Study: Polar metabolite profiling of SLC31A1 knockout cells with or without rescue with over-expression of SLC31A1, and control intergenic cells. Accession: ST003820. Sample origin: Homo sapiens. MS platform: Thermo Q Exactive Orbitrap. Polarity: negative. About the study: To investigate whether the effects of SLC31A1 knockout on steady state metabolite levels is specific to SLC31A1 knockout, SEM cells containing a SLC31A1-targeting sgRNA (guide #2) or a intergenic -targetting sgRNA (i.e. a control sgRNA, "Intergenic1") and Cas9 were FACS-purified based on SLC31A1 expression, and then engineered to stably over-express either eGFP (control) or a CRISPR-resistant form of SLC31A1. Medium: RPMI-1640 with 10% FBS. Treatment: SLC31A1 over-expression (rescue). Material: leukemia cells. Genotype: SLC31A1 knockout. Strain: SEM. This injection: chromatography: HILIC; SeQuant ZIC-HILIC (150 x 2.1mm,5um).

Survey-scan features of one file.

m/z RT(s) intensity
417.862 1074 3.8e5
449.861 1074 3.7e5
860.381 1074 3.6e5
574.820 1074 3.6e5
540.820 1074 3.4e5
103.413 1074 3.2e5
185.971 1074 3.2e5
351.890 1074 2.9e5
271.938 1074 2.9e5
482.872 1074 2.7e5
82.087 1074 2.7e5
245.958 1074 2.7e5
187.955 1074 2.6e5
269.928 1076 1.8e6
484.851 1076 1.7e6
626.811 1076 6.4e5
246.942 1076 2.5e6
666.281 1076 1.5e6
294.921 1076 1.5e6
296.908 1076 1.2e6
362.891 1076 1.1e6
873.378 1076 9.5e5
878.209 1076 7.2e5
754.082 1076 6.8e5
334.913 1076 5.7e5
360.893 1076 5.1e5
811.736 1076 5.0e5
211.953 1076 5.0e5
909.709 1076 4.1e5
187.960 1076 3.8e5
165.973 1076 2.9e5
672.787 1076 2.7e5
231.942 1076 2.6e5
705.771 1078 7.5e5
268.909 1078 5.9e5
313.918 1078 5.2e5
268.912 1078 4.9e5
227.966 1078 3.7e5
228.841 1078 2.7e5
400.896 1079 6.4e5
82.975 1079 5.9e5
228.916 1079 4.3e5
372.957 1079 4.0e5
388.380 1079 3.4e5
269.958 1079 2.7e5
185.976 1079 2.5e5
378.903 1080 2.9e5
646.788 1080 2.7e5
144.975 1081 3.2e6
162.967 1081 1.1e6
162.905 1081 3.4e5
206.967 1081 2.7e5
174.955 1081 2.5e5
81.015 1081 2.5e5
188.956 1082 1.2e6
124.001 1082 1.1e6
162.953 1082 1.1e6
134.047 1082 9.6e5
188.930 1082 3.1e5
102.990 1082 3.0e5
306.921 1082 2.9e5
474.848 1082 2.7e5
232.925 1083 1.1e6
779.729 1084 4.0e5
372.894 1084 2.6e5
693.762 1085 7.3e5
726.749 1085 4.6e5
708.756 1085 4.5e5
799.727 1085 4.1e5
832.713 1085 3.4e5
673.766 1087 7.4e5
355.873 1087 2.7e6
840.700 1087 1.4e6
342.883 1087 1.0e6
640.781 1087 7.4e5
946.664 1087 7.1e5
620.784 1087 6.8e5
746.745 1087 6.4e5
461.838 1087 4.3e5
409.357 1087 3.2e5
774.727 1087 2.9e5
880.691 1087 2.7e5
587.798 1087 2.5e5
408.855 1088 2.9e6
628.771 1088 2.4e6
375.869 1088 2.1e6
668.764 1088 7.4e5
567.802 1088 4.8e5
681.753 1088 2.7e5
562.799 1089 3.0e6
734.736 1089 9.8e5
496.828 1089 5.8e5
356.375 1089 4.1e5
82.975 1089 4.0e5
648.767 1089 3.3e5
376.371 1089 3.1e5
328.888 1090 7.0e5
856.674 1090 6.3e5
750.709 1090 5.6e5
383.856 1090 5.4e5
